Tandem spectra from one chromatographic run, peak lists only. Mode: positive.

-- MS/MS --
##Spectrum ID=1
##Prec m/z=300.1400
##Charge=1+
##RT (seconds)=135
143.147 6
188.957 9
237.301 12
240.083 12
240.997 20
259.228 7
261.928 8
270.196 9
282.188 63
283.179 100

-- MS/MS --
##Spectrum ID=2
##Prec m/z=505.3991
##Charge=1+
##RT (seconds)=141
357.141 24
385.352 22
399.117 33
444.696 43
447.308 31
463.134 23
487.420 100
488.400 37
489.361 22
497.098 22

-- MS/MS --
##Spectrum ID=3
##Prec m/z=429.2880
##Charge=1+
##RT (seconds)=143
98.984 100
147.065 6
149.044 10
182.014 6
208.953 47
341.016 30
344.135 25
359.028 24
371.162 87
382.911 6

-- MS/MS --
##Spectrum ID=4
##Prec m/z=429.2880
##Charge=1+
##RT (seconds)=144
117.118 100
208.960 15
318.951 64
341.053 36
342.166 7
344.185 13
369.737 9
371.164 93
411.198 20
412.167 9

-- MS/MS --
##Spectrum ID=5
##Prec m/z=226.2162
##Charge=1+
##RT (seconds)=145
110.123 7
114.155 7
137.168 6
139.156 15
165.216 12
166.118 65
168.186 11
194.105 21
195.106 8
208.213 100

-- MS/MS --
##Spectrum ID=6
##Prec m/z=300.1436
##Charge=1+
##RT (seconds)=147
225.200 8
226.198 6
236.247 7
239.119 15
241.105 5
258.946 5
264.083 5
268.197 6
282.099 26
283.221 100

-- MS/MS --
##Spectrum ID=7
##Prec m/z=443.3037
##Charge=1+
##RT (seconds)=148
117.094 52
311.316 20
358.230 100
383.151 43
383.820 23
385.160 77
402.231 21
425.292 54
426.384 40
435.023 56

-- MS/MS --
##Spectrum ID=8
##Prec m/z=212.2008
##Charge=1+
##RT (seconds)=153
86.118 75
97.103 14
141.138 15
151.986 18
153.196 100
154.163 42
167.170 15
170.128 9
176.209 39
195.193 25

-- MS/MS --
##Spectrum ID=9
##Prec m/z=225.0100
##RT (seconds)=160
109.099 16
112.030 6
125.114 5
135.156 9
147.079 8
167.060 45
178.952 26
181.170 7
194.174 7
207.211 100

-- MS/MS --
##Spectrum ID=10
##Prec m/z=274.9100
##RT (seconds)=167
128.953 100
234.918 16

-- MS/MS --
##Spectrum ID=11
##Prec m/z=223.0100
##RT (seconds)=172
125.105 10
137.045 27
148.997 12
151.165 8
163.069 14
165.040 36
195.247 10
197.163 14
204.226 15
205.204 100

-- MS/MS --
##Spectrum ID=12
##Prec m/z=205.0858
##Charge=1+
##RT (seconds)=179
131.170 11
145.133 18
146.928 17
149.022 100
159.172 15
169.119 4
188.215 6

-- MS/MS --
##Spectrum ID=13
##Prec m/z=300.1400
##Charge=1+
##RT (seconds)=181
123.022 11
155.958 5
167.106 11
203.149 7
240.187 12
242.234 9
258.169 5
258.935 10
282.206 49
283.192 100

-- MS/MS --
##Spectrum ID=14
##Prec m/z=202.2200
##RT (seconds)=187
127.973 4
156.189 5
160.156 10
184.187 100
185.192 5

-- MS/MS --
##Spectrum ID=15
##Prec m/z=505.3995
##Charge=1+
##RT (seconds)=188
371.231 30
385.274 44
389.119 31
422.973 21
433.025 24
436.874 19
447.165 100
469.138 24
487.372 54
488.268 19

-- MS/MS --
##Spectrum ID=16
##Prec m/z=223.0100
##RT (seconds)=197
136.918 14
147.185 6
149.121 7
177.195 29
178.186 7
179.000 16
200.016 6
205.157 100
206.094 8
207.071 6

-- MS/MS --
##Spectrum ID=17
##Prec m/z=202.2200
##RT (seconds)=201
100.198 6
142.190 32
161.303 5
184.271 100
185.300 13

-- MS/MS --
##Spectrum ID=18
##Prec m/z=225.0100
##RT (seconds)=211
114.120 21
127.155 20
151.120 28
163.110 68
165.068 22
167.019 100
179.049 56
199.173 28

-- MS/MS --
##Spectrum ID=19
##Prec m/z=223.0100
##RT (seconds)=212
135.158 6
148.930 5
153.117 10
165.055 42
177.036 41
179.116 8
186.975 5
196.919 6
205.235 100
206.172 18

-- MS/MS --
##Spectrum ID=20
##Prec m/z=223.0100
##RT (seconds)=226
103.092 24
133.079 12
139.166 30
149.055 24
150.081 13
165.126 100
177.164 11
187.174 16
193.194 17
207.019 17

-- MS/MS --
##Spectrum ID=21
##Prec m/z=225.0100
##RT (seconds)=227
139.040 8
143.039 6
165.196 19
166.013 15
167.049 23
179.074 9
181.128 8
189.112 14
206.182 15
207.170 100

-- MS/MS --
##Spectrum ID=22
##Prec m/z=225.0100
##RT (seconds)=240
81.079 14
111.133 40
137.098 21
165.210 20
166.968 28
169.014 25
183.161 25
193.188 14
207.079 100
209.108 19

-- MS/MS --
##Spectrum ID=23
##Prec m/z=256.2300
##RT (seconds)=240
98.975 4
141.128 3
143.143 31
169.122 1
214.953 2
228.233 2
238.216 29
256.227 100

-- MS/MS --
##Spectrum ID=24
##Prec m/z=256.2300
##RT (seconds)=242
143.118 25
238.170 100
239.115 7

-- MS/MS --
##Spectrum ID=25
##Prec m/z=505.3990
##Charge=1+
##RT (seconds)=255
371.142 30
445.975 47
447.127 100
460.996 26
462.378 29
465.160 30
478.961 38
486.261 39
487.418 62
488.198 69

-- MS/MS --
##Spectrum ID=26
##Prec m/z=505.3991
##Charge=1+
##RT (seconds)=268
371.219 38
389.133 27
419.934 25
444.929 46
447.223 100
461.306 30
461.991 18
480.034 27
487.196 64
496.896 24

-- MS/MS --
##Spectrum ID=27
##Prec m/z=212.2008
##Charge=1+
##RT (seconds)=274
123.142 15
126.127 65
127.128 5
154.195 95
170.817 10
176.156 15
180.129 16
194.216 100

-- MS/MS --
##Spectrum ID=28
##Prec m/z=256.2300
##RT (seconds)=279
98.975 3
141.127 3
143.143 32
214.954 2
228.232 2
238.216 28
256.227 100

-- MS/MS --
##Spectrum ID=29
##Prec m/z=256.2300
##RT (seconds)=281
141.066 7
143.105 44
156.149 4
220.095 5
238.204 100
239.065 9

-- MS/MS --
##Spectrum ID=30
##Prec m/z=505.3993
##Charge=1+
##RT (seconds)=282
385.284 36
423.981 23
434.118 24
435.969 26
445.084 30
446.509 36
447.170 100
461.099 52
487.079 96
489.150 21

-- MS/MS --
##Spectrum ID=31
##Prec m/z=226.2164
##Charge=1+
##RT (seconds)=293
100.072 38
125.965 34
140.111 35
141.127 15
142.037 19
145.027 17
181.077 31
183.025 34
184.237 15
208.131 100

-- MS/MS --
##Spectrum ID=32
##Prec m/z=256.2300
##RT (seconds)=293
98.975 3
141.127 3
143.143 29
168.138 2
169.122 1
214.955 2
228.232 1
238.217 29
256.227 100

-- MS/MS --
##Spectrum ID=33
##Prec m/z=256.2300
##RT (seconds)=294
88.107 27
143.161 27
238.203 100
239.106 9

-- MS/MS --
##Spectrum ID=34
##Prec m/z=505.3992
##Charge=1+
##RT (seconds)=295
371.227 30
423.038 20
427.999 23
447.239 100
448.145 23
460.940 18
465.172 29
467.290 19
487.329 41
488.253 49

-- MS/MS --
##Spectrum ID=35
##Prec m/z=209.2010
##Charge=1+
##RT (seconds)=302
113.133 7
135.175 4
149.075 31
153.005 5
163.137 4
167.199 28
168.094 6
191.223 100

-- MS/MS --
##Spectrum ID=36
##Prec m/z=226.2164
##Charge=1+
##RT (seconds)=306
86.085 100
126.128 32
127.000 10
140.090 9
153.155 21
154.973 37
166.191 45
181.879 10
208.213 74

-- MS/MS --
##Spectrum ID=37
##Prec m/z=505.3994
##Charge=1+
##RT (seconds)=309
371.133 29
445.031 34
446.066 19
447.145 100
447.790 21
461.287 39
469.260 31
487.258 73
488.375 27
496.967 85

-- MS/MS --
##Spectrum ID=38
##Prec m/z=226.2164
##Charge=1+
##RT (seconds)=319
58.090 8
100.139 43
125.116 11
126.143 33
144.133 8
163.941 21
167.116 100
180.214 19
209.103 28
210.105 9

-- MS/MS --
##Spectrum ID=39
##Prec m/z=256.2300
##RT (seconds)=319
98.975 3
141.127 2
143.143 32
168.138 1
214.954 2
238.216 29
256.227 100

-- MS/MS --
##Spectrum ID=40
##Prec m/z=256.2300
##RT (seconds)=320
143.149 40
238.247 100

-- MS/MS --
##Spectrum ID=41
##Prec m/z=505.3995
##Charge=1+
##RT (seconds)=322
260.932 17
386.471 23
387.246 19
420.829 17
445.124 22
447.123 100
461.037 34
462.002 15
487.381 68
488.187 16

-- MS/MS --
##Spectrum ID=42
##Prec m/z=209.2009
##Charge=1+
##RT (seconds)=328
85.115 7
107.065 10
137.045 10
149.064 84
151.144 12
167.074 12
179.165 9
181.070 15
182.229 19
191.068 100

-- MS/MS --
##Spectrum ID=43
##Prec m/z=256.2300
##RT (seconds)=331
98.975 3
141.127 3
143.143 31
168.138 2
169.122 2
214.953 1
238.217 29
256.227 100

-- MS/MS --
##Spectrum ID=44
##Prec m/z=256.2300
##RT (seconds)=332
143.139 100
144.138 4
186.228 6
212.161 4
214.132 7
216.006 5
220.275 4
228.188 9
239.263 15

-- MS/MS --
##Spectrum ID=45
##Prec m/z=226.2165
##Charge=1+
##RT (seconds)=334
99.118 19
126.155 25
140.170 15
142.118 15
153.088 16
154.084 28
167.210 100
180.188 16
184.121 38
208.196 68

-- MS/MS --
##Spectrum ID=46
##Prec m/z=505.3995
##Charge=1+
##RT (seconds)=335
356.120 40
385.184 22
423.095 37
445.150 26
447.180 92
448.336 16
462.889 21
487.073 100
488.095 30
497.095 23

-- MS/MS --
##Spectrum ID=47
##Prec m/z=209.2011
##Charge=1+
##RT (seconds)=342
147.171 5
149.040 41
153.186 8
166.129 7
167.061 28
180.211 6
182.192 32
191.127 100
192.169 10

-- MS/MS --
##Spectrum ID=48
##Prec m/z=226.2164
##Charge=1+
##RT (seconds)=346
111.050 7
138.100 8
139.141 6
140.076 20
141.158 29
150.082 6
167.162 54
168.148 17
198.150 6
208.186 100

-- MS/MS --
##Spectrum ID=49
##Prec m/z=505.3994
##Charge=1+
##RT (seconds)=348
387.128 18
420.178 20
444.934 20
447.017 100
460.984 25
463.210 28
482.672 17
487.184 36
488.351 33
496.815 25

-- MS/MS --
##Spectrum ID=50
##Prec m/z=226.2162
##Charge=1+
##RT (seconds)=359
100.064 36
141.142 39
150.935 14
154.158 22
155.131 26
166.090 76
167.202 100
184.172 15
208.124 66
209.132 15

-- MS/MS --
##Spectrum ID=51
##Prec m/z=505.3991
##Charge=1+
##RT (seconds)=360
294.821 17
357.392 18
371.194 30
420.194 19
446.001 24
447.062 100
469.348 17
487.135 23
488.261 35
497.124 35

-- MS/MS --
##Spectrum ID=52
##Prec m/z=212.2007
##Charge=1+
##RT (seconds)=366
113.137 7
126.146 9
138.164 13
140.118 36
141.141 17
153.160 100
179.194 11
184.017 7
194.245 34
195.200 13

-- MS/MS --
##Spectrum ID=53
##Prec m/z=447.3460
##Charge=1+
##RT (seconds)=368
99.132 28
141.097 100
142.132 41
289.121 49
290.198 82
307.149 33
308.286 43
363.009 16
390.124 12
432.129 12

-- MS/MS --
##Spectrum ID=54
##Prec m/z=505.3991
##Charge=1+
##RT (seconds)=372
328.934 17
371.140 58
387.297 14
445.241 15
447.149 100
461.070 14
487.212 20
488.123 25
496.749 30
505.392 10

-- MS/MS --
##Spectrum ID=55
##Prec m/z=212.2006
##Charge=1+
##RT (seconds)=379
72.099 100
112.077 8
123.125 7
126.129 21
127.018 6
140.138 11
141.082 28
152.127 28
153.150 51
154.202 18

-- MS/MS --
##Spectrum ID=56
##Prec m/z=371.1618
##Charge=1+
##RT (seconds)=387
129.047 48
133.141 14
241.236 21
259.230 80
311.047 20
313.128 14
329.237 17
335.302 13
353.198 15
355.123 100

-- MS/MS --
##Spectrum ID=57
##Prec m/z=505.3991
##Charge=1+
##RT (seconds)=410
371.306 22
385.398 19
420.058 14
445.132 26
447.275 100
463.850 29
467.172 14
488.356 41
494.706 16
496.739 21

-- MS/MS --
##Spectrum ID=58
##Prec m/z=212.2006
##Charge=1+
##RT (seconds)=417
140.105 49
141.145 63
153.146 100
154.186 57
194.172 29
195.198 24

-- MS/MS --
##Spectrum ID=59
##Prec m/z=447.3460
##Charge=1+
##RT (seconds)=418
86.114 11
100.125 12
141.095 93
142.083 51
289.077 75
290.104 100
307.203 17
308.164 38
390.088 10
430.126 14

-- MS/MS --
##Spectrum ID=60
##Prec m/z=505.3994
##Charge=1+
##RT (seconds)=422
357.081 22
371.191 43
423.009 38
447.113 95
460.881 32
465.425 27
487.251 56
488.099 53
489.044 20
497.098 100

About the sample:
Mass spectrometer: LTQ Velos ETD
Method: LC-MS/MS lipidomics positive mode
Run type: blank
Study: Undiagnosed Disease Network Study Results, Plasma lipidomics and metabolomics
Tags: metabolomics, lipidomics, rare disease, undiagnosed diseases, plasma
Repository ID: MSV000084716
